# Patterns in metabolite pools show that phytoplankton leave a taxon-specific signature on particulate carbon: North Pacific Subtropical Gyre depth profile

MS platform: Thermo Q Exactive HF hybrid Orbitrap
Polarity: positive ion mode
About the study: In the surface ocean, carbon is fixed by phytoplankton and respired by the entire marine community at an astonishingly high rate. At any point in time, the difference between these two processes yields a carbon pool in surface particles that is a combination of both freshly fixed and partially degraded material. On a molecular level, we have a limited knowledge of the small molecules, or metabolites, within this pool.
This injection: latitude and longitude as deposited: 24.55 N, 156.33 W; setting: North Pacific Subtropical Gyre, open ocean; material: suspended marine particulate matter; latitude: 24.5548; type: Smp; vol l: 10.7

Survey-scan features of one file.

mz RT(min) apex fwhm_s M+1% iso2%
318.210 5.04 7.8e4 3 32 -
428.250 5.04 5.4e4 2 - -
123.046 5.05 7.8e4 9 - -
382.208 5.06 5.6e4 3 - -
175.573 5.06 5.2e4 4 - -
111.021 5.06 3.2e5 3 - -
111.021 5.08 3.4e5 4 - -
111.044 5.08 2.2e5 1 - -
145.050 5.08 1.9e5 1 - -
141.047 5.08 1.8e5 1 - -
109.029 5.08 1.4e5 2 - -
129.055 5.08 1.0e5 2 - -
489.936 5.09 1.1e5 3 76 -
123.046 5.09 7.4e4 1 - -
642.803 5.10 7.1e4 3 57 -
350.208 5.11 1.1e5 3 21 -
123.046 5.11 7.0e4 1 - -
195.082 5.11 6.7e4 5 - -
245.139 5.12 2.3e5 2 13 -
227.128 5.12 9.9e4 3 - -
285.131 5.12 8.2e4 3 - -
308.207 5.12 5.8e4 3 - -
167.107 5.12 1.1e5 5 - -
149.096 5.13 7.6e4 3 - -
480.601 5.13 3.1e5 3 74 -
94.546 5.15 6.7e4 9 - -
123.046 5.16 7.2e4 5 - -
318.182 5.17 1.5e5 3 19 -
371.132 5.17 8.8e4 3 - -
366.176 5.17 7.4e4 3 - -
505.226 5.18 6.6e4 3 - -
500.271 5.18 5.5e4 2 - -
111.021 5.18 3.4e5 3 - -
216.096 5.19 7.1e4 27 - -
143.034 5.19 5.9e4 2 - -
95.050 5.21 6.0e5 2 - -
188.564 5.21 1.2e5 13 - -
123.046 5.22 7.6e4 2 - -
147.044 5.23 5.6e4 4 - -
111.021 5.24 2.9e5 2 - -
505.226 5.24 5.3e4 3 - -
480.272 5.25 8.5e4 2 43 -
448.717 5.25 1.4e5 3 41 -
111.021 5.26 3.2e5 3 - -
141.047 5.28 1.4e5 2 12 -
127.039 5.29 4.1e5 2 - -
145.050 5.29 1.2e5 2 - -
123.046 5.29 7.7e4 6 17 -
433.248 5.30 1.4e5 3 26 -
494.260 5.31 6.2e4 8 27 -
358.270 5.31 5.1e4 3 - -
95.050 5.32 6.3e5 11 - -
656.350 5.32 5.3e4 2 64 -
141.047 5.33 1.7e5 1 - -
150.085 5.33 1.5e5 3 - -
472.276 5.33 5.6e4 2 - -
111.021 5.33 3.2e5 2 - -
480.281 5.33 5.6e4 8 - -
233.079 5.34 1.3e5 3 - -
211.097 5.34 6.4e4 4 - -
149.060 5.35 1.4e5 3 - -
509.274 5.36 7.0e4 2 50 -
379.250 5.37 5.5e4 3 39 -
156.991 5.39 1.5e5 1 - -
318.181 5.41 1.1e5 3 23 -
216.096 5.41 5.7e4 3 - -
151.092 5.41 2.0e5 4 9 -
374.192 5.41 1.5e5 2 50 -
188.563 5.43 1.3e5 2 - -
111.021 5.43 3.5e5 7 - -
94.546 5.43 8.7e4 22 - -
216.095 5.43 5.6e4 2 - -
707.335 5.43 5.1e4 2 116 -
123.046 5.44 8.5e4 5 - -
188.563 5.45 1.3e5 6 - -
146.060 5.45 8.4e4 4 - -
216.096 5.45 6.7e4 4 - -
363.228 5.46 9.3e4 2 22 -
123.046 5.46 7.9e4 1 - -
358.270 5.47 7.4e4 3 - -
95.050 5.48 6.4e5 6 - -
111.021 5.49 3.4e5 8 - -
136.022 5.49 1.4e5 32 - -
468.245 5.49 1.0e5 3 22 -
156.991 5.49 1.7e5 8 - -
599.838 5.49 1.1e5 2 59 -
473.200 5.49 8.6e4 3 21 -
123.046 5.51 7.9e4 3 15 -
406.244 5.51 5.3e4 3 - -
663.868 5.52 3.2e5 2 64 -
216.096 5.52 7.1e4 4 - -
378.239 5.52 5.9e4 4 - -
552.302 5.54 8.0e4 9 26 -
123.046 5.55 9.0e4 3 - -
156.991 5.56 1.6e5 4 - -
540.302 5.56 6.5e4 7 - -
346.721 5.57 7.1e4 3 41 -
216.095 5.58 5.7e4 16 - -
521.806 5.59 1.2e5 3 47 -
123.046 5.59 8.4e4 2 - -
339.158 5.59 6.5e4 3 33 -
94.546 5.60 9.7e4 6 - -
296.141 5.60 7.1e4 3 - -
109.029 5.61 8.2e5 2 - -
95.050 5.61 7.9e5 6 - -
129.055 5.61 7.5e5 1 - -
145.050 5.61 5.6e5 1 - -
115.039 5.61 4.6e5 1 - -
99.045 5.61 4.0e5 1 - -
141.047 5.61 4.0e5 1 13 -
123.055 5.61 3.4e5 1 - -
143.034 5.61 1.9e5 1 - -
126.055 5.61 1.8e5 2 - -
113.024 5.61 1.8e5 1 - -
124.040 5.61 1.5e5 2 - -
110.060 5.61 1.1e5 1 - -
125.024 5.61 1.0e5 2 - -
96.045 5.61 8.5e4 1 - -
128.071 5.61 7.1e4 2 - -
153.055 5.61 6.1e4 1 - -
125.060 5.61 5.4e4 2 - -
410.202 5.62 4.6e5 3 17 -
415.158 5.62 3.7e5 3 18 -
438.234 5.62 1.3e5 2 27 -
393.176 5.62 1.0e5 2 - -
358.270 5.62 6.5e4 2 - -
364.226 5.62 5.9e4 2 - -
604.318 5.62 2.7e5 3 25 -
656.350 5.62 2.1e5 2 61 -
609.273 5.62 1.2e5 3 27 -
587.291 5.62 7.1e4 3 - -
342.191 5.63 5.8e4 3 - -
197.020 5.63 5.2e4 21 - -
123.046 5.64 8.6e4 7 - -
95.050 5.65 5.2e5 5 - -
243.088 5.65 1.7e5 2 15 -
249.095 5.65 1.1e5 2 - -
542.278 5.66 9.2e4 2 39 -
371.225 5.68 8.1e4 2 21 -
528.246 5.70 5.3e4 3 33 -
410.202 5.70 2.9e5 3 18 -
415.158 5.70 2.7e5 2 18 -
438.234 5.70 9.6e4 3 23 -
393.176 5.70 6.5e4 3 - -
613.274 5.72 5.2e4 2 99 -
95.050 5.73 5.7e5 3 - -
111.021 5.74 3.3e5 4 - -
352.197 5.74 1.5e5 3 17 -
94.546 5.74 9.6e4 7 - -
216.096 5.74 6.0e4 24 - -
675.604 5.74 5.2e4 3 - -
357.152 5.75 7.2e4 3 - -
143.034 5.75 6.3e4 4 - -
400.187 5.76 5.7e4 2 - -
332.705 5.77 1.8e5 3 34 -
123.046 5.77 8.7e4 3 - -
468.245 5.77 6.0e4 4 - -
111.021 5.77 3.5e5 2 - -
94.546 5.78 1.3e5 7 - -
473.200 5.79 5.7e4 4 - -
95.050 5.80 7.6e5 7 - -
181.102 5.80 2.4e5 1 - -
111.044 5.80 2.3e5 1 - -
143.034 5.80 1.3e5 3 - -
113.024 5.80 1.0e5 1 - -
358.270 5.80 9.1e4 2 - -
115.039 5.80 6.3e4 2 - -
150.085 5.80 5.5e4 2 - -
487.219 5.80 7.4e4 2 29 -
111.021 5.81 3.5e5 4 - -
352.166 5.82 9.4e4 3 18 -
479.179 5.82 1.2e5 3 23 -
449.901 5.83 1.3e5 3 73 -
189.055 5.83 6.2e4 5 - -
123.046 5.83 8.9e4 1 - -
703.840 5.83 8.2e4 2 79 -
494.297 5.83 5.3e4 11 - -
141.047 5.85 6.5e5 1 11 -
111.044 5.85 4.7e5 1 - -
145.050 5.85 3.6e5 1 - -
123.056 5.85 3.5e5 1 - -
126.055 5.85 2.1e5 2 - -
110.060 5.85 2.1e5 1 - -
99.045 5.85 1.7e5 1 - -
96.045 5.85 1.5e5 1 - -
124.040 5.85 1.5e5 1 - -
128.071 5.85 1.1e5 1 - -
112.076 5.85 1.0e5 1 - -
98.061 5.85 9.6e4 1 - -
125.024 5.85 6.9e4 2 - -
154.086 5.85 6.8e4 2 - -
114.055 5.85 6.7e4 2 - -
138.055 5.85 5.4e4 2 - -
123.046 5.85 1.1e5 1 - -
111.021 5.88 3.5e5 6 - -
156.991 5.88 1.8e5 10 - -
297.188 5.90 2.3e5 4 17 -
384.192 5.91 8.1e4 2 - -
378.239 5.92 5.3e4 2 - -
131.035 5.92 5.2e4 6 - -
